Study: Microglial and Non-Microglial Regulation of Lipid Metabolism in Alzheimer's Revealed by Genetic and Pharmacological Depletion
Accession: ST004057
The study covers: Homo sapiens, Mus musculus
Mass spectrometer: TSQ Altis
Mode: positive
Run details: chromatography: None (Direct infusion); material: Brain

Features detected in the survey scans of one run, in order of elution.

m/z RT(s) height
895.1 334 1.3e5
983.8 334 1.1e5
969.0 334 1.0e5
822.8 335 2.1e5
612.1 335 2.1e5
972.4 335 2.1e5
662.4 335 2.0e5
971.5 335 1.8e5
731.1 335 1.8e5
877.1 335 1.6e5
958.3 335 1.4e5
846.3 335 1.4e5
975.7 335 1.1e5
977.8 335 9.9e4
922.1 335 1.9e5
827.7 335 1.9e5
678.1 335 1.9e5
618.8 335 1.7e5
676.3 335 1.6e5
609.7 335 1.5e5
956.9 335 1.2e5
938.0 335 1.1e5
987.1 335 7.8e4
880.9 336 1.7e5
925.4 336 1.6e5
934.1 336 1.2e5
943.3 336 1.2e5
983.1 336 9.7e4
949.2 336 8.4e4
823.2 337 2.1e5
959.4 337 1.9e5
733.0 337 1.9e5
844.7 337 1.8e5
857.6 337 1.7e5
913.9 337 1.6e5
936.2 337 1.6e5
859.4 337 1.3e5
899.1 337 1.0e5
926.4 338 2.2e5
889.6 338 1.9e5
746.8 338 1.9e5
888.3 338 1.8e5
928.1 338 1.7e5
650.6 338 1.7e5
871.9 338 1.2e5
961.4 338 9.3e4
911.3 339 2.2e5
749.1 339 1.9e5
988.7 339 1.6e5
905.0 339 1.3e5
950.6 339 1.3e5
909.9 339 1.2e5
686.7 339 2.0e5
803.1 339 1.8e5
868.3 339 1.7e5
966.9 339 1.6e5
704.6 340 2.2e5
885.6 340 2.2e5
912.2 340 2.2e5
716.5 340 1.9e5
836.1 340 1.8e5
710.1 340 1.7e5
825.8 340 1.6e5
920.2 340 1.3e5
994.2 340 9.3e4
856.0 341 2.0e5
913.6 341 1.7e5
941.7 341 1.5e5
911.8 341 1.3e5
889.1 341 1.3e5
876.0 341 1.2e5
939.1 341 1.1e5
925.8 341 9.9e4
761.4 342 2.1e5
927.0 342 1.9e5
636.0 342 1.8e5
690.9 342 1.4e5
893.6 342 1.4e5
990.8 342 1.2e5
867.8 342 1.1e5
629.9 343 2.0e5
991.6 343 2.0e5
914.6 343 1.9e5
654.7 343 1.9e5
714.0 343 1.7e5
971.8 343 1.5e5
948.5 343 1.4e5
955.5 343 1.3e5
973.7 343 1.3e5
935.0 343 1.2e5
990.6 343 1.1e5
913.1 343 2.2e5
642.9 343 1.8e5
662.9 343 1.7e5
646.7 343 1.6e5
743.9 343 1.6e5
962.6 343 1.5e5
729.0 343 1.5e5
988.2 343 1.4e5
601.9 344 2.1e5
940.8 344 1.6e5
942.4 344 1.4e5
901.0 344 1.2e5
850.0 344 1.1e5
672.1 344 1.0e5
978.3 345 2.1e5
675.9 345 1.7e5
949.7 345 1.6e5
866.2 345 1.5e5
882.2 345 1.4e5
973.3 345 1.1e5
999.0 345 1.0e5
862.0 346 1.9e5
867.5 346 1.8e5
966.1 346 1.2e5
912.5 346 1.1e5
718.7 347 1.8e5
826.8 347 1.7e5
969.9 347 1.6e5
720.4 347 2.2e5
626.9 347 2.0e5
977.5 347 1.8e5
993.8 347 1.7e5
720.1 347 1.6e5
691.8 347 1.4e5
622.0 348 1.7e5
974.9 348 1.6e5
945.0 348 1.6e5
719.7 348 1.5e5
663.9 348 1.4e5
981.5 348 1.3e5
878.6 349 2.2e5
636.4 349 2.2e5
632.9 349 1.8e5
803.8 349 1.7e5
870.8 349 1.7e5
998.5 349 1.6e5
663.4 349 1.6e5
890.8 349 1.6e5
708.1 349 1.5e5
941.3 349 1.5e5
857.9 349 1.3e5
919.8 349 1.2e5
877.5 350 2.2e5
689.3 350 2.0e5
758.1 350 1.9e5
874.2 350 1.9e5
905.8 350 1.3e5
992.1 350 9.9e4
996.2 350 9.6e4
950.2 351 2.2e5
708.5 351 2.1e5
665.4 351 2.1e5
721.1 351 2.1e5
860.9 351 1.6e5
951.9 351 1.5e5
886.5 351 1.3e5
825.1 351 1.3e5
973.6 351 1.2e5
913.9 351 1.2e5
991.1 351 9.5e4
834.0 352 2.0e5
902.0 352 1.8e5
658.9 352 1.7e5
605.6 352 1.7e5
935.9 352 1.7e5
609.8 352 1.6e5
888.6 352 1.3e5
779.9 352 1.2e5
985.2 352 1.0e5
989.3 352 9.8e4
657.1 352 2.1e5
907.6 352 2.1e5
832.3 352 1.9e5
727.9 352 1.9e5
751.0 352 1.8e5
974.5 352 1.8e5
885.0 352 1.2e5
604.6 353 2.2e5
759.8 353 1.8e5
980.4 353 1.4e5
981.9 353 1.3e5
673.0 354 2.2e5
754.8 354 2.1e5
955.8 354 2.0e5
910.4 354 1.6e5
954.9 354 1.6e5
702.8 354 1.5e5
649.7 354 1.3e5
917.2 354 1.3e5
771.9 354 1.2e5
913.0 354 1.2e5
829.9 355 1.6e5
886.2 355 1.2e5
714.9 356 1.7e5
870.4 356 1.5e5
639.8 356 1.5e5
893.3 356 1.1e5
972.0 356 8.7e4
642.6 356 1.9e5
